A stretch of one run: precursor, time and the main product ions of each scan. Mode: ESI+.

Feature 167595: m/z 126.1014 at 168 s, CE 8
125.069 64
126.101 999

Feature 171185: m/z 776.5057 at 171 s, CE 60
101.021 23
111.079 74
113.106 40
114.065 999
114.127 27
116.033 37
124.998 172
133.085 37
166.058 36
184.071 340
202.103 40
203.092 29
226.213 20
241.826 33
286.133 25
439.195 39
543.298 24
774.873 31

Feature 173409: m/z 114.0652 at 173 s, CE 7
113.072 11
113.107 28
114.065 999
114.102 25

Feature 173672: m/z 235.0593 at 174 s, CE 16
102.092 27
116.058 39
139.083 64
159.047 112
163.060 30
174.051 47
217.047 33
235.058 999

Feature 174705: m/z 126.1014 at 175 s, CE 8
111.027 25
126.101 999

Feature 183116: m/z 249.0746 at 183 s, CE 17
106.086 93
108.037 48
109.076 40
113.106 30
118.085 34
119.084 55
132.067 21
151.074 34
167.079 27
175.081 35
189.088 25
190.162 21
196.962 233
208.152 20
222.089 22
223.974 999
231.064 39
232.072 216
233.069 36
249.074 237

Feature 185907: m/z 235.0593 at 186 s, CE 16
102.089 29
105.066 11
114.087 59
148.074 39
218.059 30
235.060 999

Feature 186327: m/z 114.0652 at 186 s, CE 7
113.066 35
113.105 56
114.065 999
114.099 89
114.135 11

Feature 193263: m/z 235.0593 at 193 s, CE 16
102.092 50
103.037 41
110.071 56
129.056 54
134.117 54
160.135 22
199.036 21
200.998 19
218.049 80
220.121 74
235.059 999

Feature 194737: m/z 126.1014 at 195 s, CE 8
125.067 23
125.102 12
126.031 22
126.051 39
126.101 999

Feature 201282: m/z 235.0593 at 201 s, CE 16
132.100 69
132.112 14
134.093 74
134.117 19
152.115 64
153.091 54
158.999 14
160.130 64
164.063 19
165.113 60
186.178 58
207.077 104
217.061 21
217.106 80
218.050 30
220.121 45
235.058 999

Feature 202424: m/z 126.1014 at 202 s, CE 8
111.093 16
126.101 999

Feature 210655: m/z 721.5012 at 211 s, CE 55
105.108 87
109.098 185
110.035 90
124.997 112
127.085 72
133.096 77
143.082 85
177.110 66
184.070 999
185.076 209
207.092 51
212.132 51
228.182 57
241.194 75
266.101 52
276.264 61
305.130 76
327.074 153
340.053 53
373.176 85
378.294 51
383.136 151
394.394 71
398.186 50
439.200 98
494.264 63
495.266 231
718.814 76

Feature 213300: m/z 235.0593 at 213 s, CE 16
105.015 131
160.134 12
161.043 41
163.083 42
172.075 64
176.032 71
178.009 85
178.072 11
178.121 72
207.102 23
217.047 25
218.080 76
235.061 999

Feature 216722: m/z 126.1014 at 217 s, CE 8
109.073 23
126.101 999

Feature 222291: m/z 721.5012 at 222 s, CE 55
101.021 43
104.106 50
116.071 43
121.099 47
124.997 160
127.002 56
134.060 62
135.010 27
143.078 35
155.076 51
155.100 35
158.118 30
169.092 43
177.058 48
184.071 999
185.074 109
186.074 36
235.051 27
283.258 32
285.279 29
315.171 41
335.157 30
383.133 23
398.132 24
439.202 43
495.265 68
658.225 26
692.048 30

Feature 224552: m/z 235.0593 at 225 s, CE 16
102.053 60
102.088 41
132.019 18
151.107 22
154.153 45
158.062 13
164.076 36
208.121 24
217.016 33
217.051 40
220.121 39
235.059 999

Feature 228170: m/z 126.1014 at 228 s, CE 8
125.001 25
126.054 39
126.076 18
126.101 999

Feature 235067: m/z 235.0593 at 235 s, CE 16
105.051 78
110.088 53
122.093 9
129.052 41
134.113 50
152.020 23
156.980 28
186.179 78
217.043 42
219.185 49
235.059 999

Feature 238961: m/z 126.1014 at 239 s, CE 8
125.016 8
125.067 12
125.091 46
125.976 12
126.072 19
126.101 999

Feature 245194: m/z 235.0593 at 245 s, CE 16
102.089 200
102.117 11
111.042 36
113.108 19
116.063 126
164.138 105
180.112 86
235.058 999

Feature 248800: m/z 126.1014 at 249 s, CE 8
124.997 15
125.067 23
125.086 25
126.044 20
126.066 18
126.101 999

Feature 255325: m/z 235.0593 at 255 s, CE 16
102.089 48
122.068 40
131.050 64
131.137 95
135.010 117
152.068 80
163.105 66
172.092 19
186.182 119
192.132 65
209.182 27
210.130 42
218.126 18
235.057 999

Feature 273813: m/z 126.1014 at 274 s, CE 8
100.029 14
124.088 10
126.101 999

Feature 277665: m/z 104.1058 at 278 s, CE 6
104.058 19
104.081 35
104.105 999

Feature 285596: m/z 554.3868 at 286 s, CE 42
100.073 35
104.105 921
109.097 57
111.090 44
113.105 125
114.109 54
124.999 61
129.099 39
130.131 31
135.008 29
141.102 82
143.079 124
155.079 45
166.059 107
169.096 29
170.127 36
184.072 999
184.142 40
185.074 38
202.091 40
212.140 29
238.109 71
258.107 29
266.102 52
280.120 27
307.165 46
313.269 32
495.233 60

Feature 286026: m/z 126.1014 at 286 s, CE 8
111.090 17
124.084 18
126.101 999

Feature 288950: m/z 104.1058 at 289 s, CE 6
104.105 999
104.408 26

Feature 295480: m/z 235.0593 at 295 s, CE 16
105.090 36
122.020 77
152.107 35
163.037 84
235.058 999

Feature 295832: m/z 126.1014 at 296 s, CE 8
125.067 16
126.053 21
126.101 999
126.136 7

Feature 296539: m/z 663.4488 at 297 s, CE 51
100.072 49
113.070 39
113.104 72
115.075 66
115.085 52
135.086 38
136.060 36
136.072 50
143.080 69
184.072 74
186.121 39
212.140 39
223.081 39
229.156 38
251.044 58
265.165 36
267.290 39
307.105 95
307.124 44
327.075 315
383.138 696
394.055 59
394.248 48
424.250 40
439.199 999
495.261 436
607.181 40
609.380 50

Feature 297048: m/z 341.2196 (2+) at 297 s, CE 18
100.074 73
104.117 297
112.098 78
113.107 557
115.084 128
123.115 86
127.085 120
129.099 129
130.133 427
134.122 69
143.079 122
155.080 70
168.628 71
202.087 183
232.124 73
234.176 80
238.109 584
239.111 110
255.133 85
296.199 81
303.151 140
321.165 82
322.179 245
324.192 150
339.163 66
339.195 138
339.385 69
341.217 999

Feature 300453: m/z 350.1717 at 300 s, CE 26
100.041 41
100.074 107
109.074 62
113.106 64
115.083 100
121.030 58
127.108 49
128.068 37
135.010 163
140.115 42
143.081 40
148.040 38
157.147 38
159.044 64
160.130 44
170.129 52
202.087 157
219.012 61
238.108 40
261.121 62
265.118 540
266.119 78
279.055 46
279.136 271
281.152 43
309.203 59
316.170 37
350.172 999

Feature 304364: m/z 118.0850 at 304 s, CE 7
103.048 17
118.084 999

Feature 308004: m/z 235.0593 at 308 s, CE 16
103.023 79
126.074 33
134.060 16
138.951 25
139.037 33
142.113 26
151.082 86
192.127 51
199.057 9
235.058 999

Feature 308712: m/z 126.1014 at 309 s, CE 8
107.013 19
126.101 999

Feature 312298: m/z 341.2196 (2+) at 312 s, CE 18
100.075 141
103.039 62
104.116 128
111.083 62
113.106 574
115.085 168
118.083 88
127.085 107
129.108 78
130.132 514
141.103 111
143.079 122
143.118 68
181.129 63
202.090 112
224.165 65
225.166 95
238.108 523
239.111 98
256.137 60
298.175 63
307.166 61
322.172 71
322.246 74
324.193 160
339.157 102
339.209 212
341.219 999

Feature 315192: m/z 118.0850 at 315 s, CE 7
118.085 999
118.147 9

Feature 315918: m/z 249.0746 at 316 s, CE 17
106.082 185
111.090 150
113.109 150
127.085 142
131.085 70
143.071 272
146.127 131
151.116 131
160.069 133
161.003 72
176.025 101
178.085 80
184.143 140
188.122 93
189.031 69
190.980 116
196.960 97
199.156 90
206.066 74
220.069 88
223.151 75
223.974 448
230.185 70
231.063 128
232.063 236
233.187 165
239.191 78
249.074 999

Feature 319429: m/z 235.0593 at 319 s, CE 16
118.086 559
121.030 115
122.082 27
132.096 77
134.116 60
137.085 94
160.131 92
172.040 77
181.142 49
186.183 120
207.110 102
209.102 101
216.133 66
235.058 999

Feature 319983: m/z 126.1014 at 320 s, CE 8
109.036 15
124.096 7
126.101 999

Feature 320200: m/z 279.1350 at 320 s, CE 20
100.075 66
106.980 26
111.093 14
113.104 32
121.030 22
121.072 14
129.099 14
135.006 51
138.951 15
143.116 14
148.093 28
149.021 16
155.081 21
157.095 15
158.024 23
180.150 16
182.956 24
184.079 19
191.081 14
197.136 15
202.086 108
203.090 25
219.078 20
238.109 26
243.112 28
245.125 15
261.121 67
279.135 999

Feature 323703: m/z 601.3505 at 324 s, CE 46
100.110 318
102.089 213
113.105 341
115.082 356
124.117 251
126.109 239
127.084 356
129.099 287
130.130 380
139.119 150
141.100 487
155.080 245
159.061 218
166.136 161
175.095 186
206.998 154
217.047 155
220.163 176
237.144 220
238.105 193
242.107 176
243.041 168
256.208 201
261.056 176
267.700 308
319.114 151
599.263 148
601.352 999

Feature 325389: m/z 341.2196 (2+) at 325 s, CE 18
100.074 296
104.118 135
111.090 163
113.106 502
114.102 148
115.084 146
123.115 109
129.100 131
130.133 918
143.079 252
143.116 120
158.127 162
190.655 108
191.159 128
202.086 187
238.108 793
250.849 116
255.134 138
266.104 195
283.130 111
322.149 115
322.179 164
322.542 107
324.192 216
339.156 208
339.211 138
339.248 122
341.219 999

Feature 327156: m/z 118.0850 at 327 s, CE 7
103.055 6
118.086 999

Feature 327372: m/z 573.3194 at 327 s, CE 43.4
112.098 394
113.103 319
115.084 199
125.107 162
127.086 488
130.130 169
141.065 188
141.098 225
142.117 193
143.137 123
155.106 119
156.114 129
157.098 160
159.047 113
161.004 196
167.124 198
178.048 122
182.952 193
189.117 157
197.137 139
205.046 118
221.018 155
238.114 110
258.116 145
266.101 176
316.074 126
352.973 127
573.315 999

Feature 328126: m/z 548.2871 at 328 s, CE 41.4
100.076 26
103.038 999
103.073 87
103.092 27
113.105 108
115.086 45
119.068 34
121.030 47
123.077 24
127.082 34
131.069 43
135.010 37
141.101 32
143.082 26
146.081 28
147.062 86
148.984 25
156.146 46
157.094 28
163.039 25
169.094 43
185.115 31
212.140 25
266.104 42
321.145 24
364.270 38
381.194 26
405.202 31

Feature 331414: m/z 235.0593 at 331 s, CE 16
105.052 43
105.999 8
113.107 165
113.149 8
122.039 29
140.115 36
143.078 17
151.900 54
160.131 27
177.027 26
207.167 66
217.050 83
235.059 999

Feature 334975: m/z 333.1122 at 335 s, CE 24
100.076 41
113.104 67
121.072 25
130.134 27
135.010 29
137.105 31
138.100 39
139.107 31
139.119 23
141.098 28
147.122 30
148.129 25
155.122 31
166.132 25
265.117 44
275.107 604
276.110 87
281.025 29
284.204 26
287.105 33
290.129 25
301.128 23
314.151 39
314.196 25
314.268 29
315.171 40
319.152 36
333.112 999

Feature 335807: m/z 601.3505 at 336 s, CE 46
102.052 363
108.042 322
111.090 278
113.106 945
115.083 672
123.112 351
133.084 571
140.115 336
143.078 594
143.107 316
153.096 355
161.048 384
166.156 249
169.095 360
171.109 265
177.000 318
177.099 304
186.122 999
254.145 389
273.002 414
305.136 307
325.191 252
463.096 293
557.350 302
583.340 258
589.812 356
599.329 259
601.344 970

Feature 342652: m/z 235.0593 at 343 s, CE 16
105.091 120
105.119 21
113.104 145
130.130 126
134.117 57
152.115 26
160.130 78
160.165 17
179.104 57
211.153 36
221.125 68
235.057 999

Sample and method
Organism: Homo sapiens
Mass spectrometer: Agilent 6550 QTOF
Sample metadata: method: HILIC positive mode; material: follicular fluid; clinical group: unexplained infertility; sample source: Follicular fluid; fertility status: UI
Title: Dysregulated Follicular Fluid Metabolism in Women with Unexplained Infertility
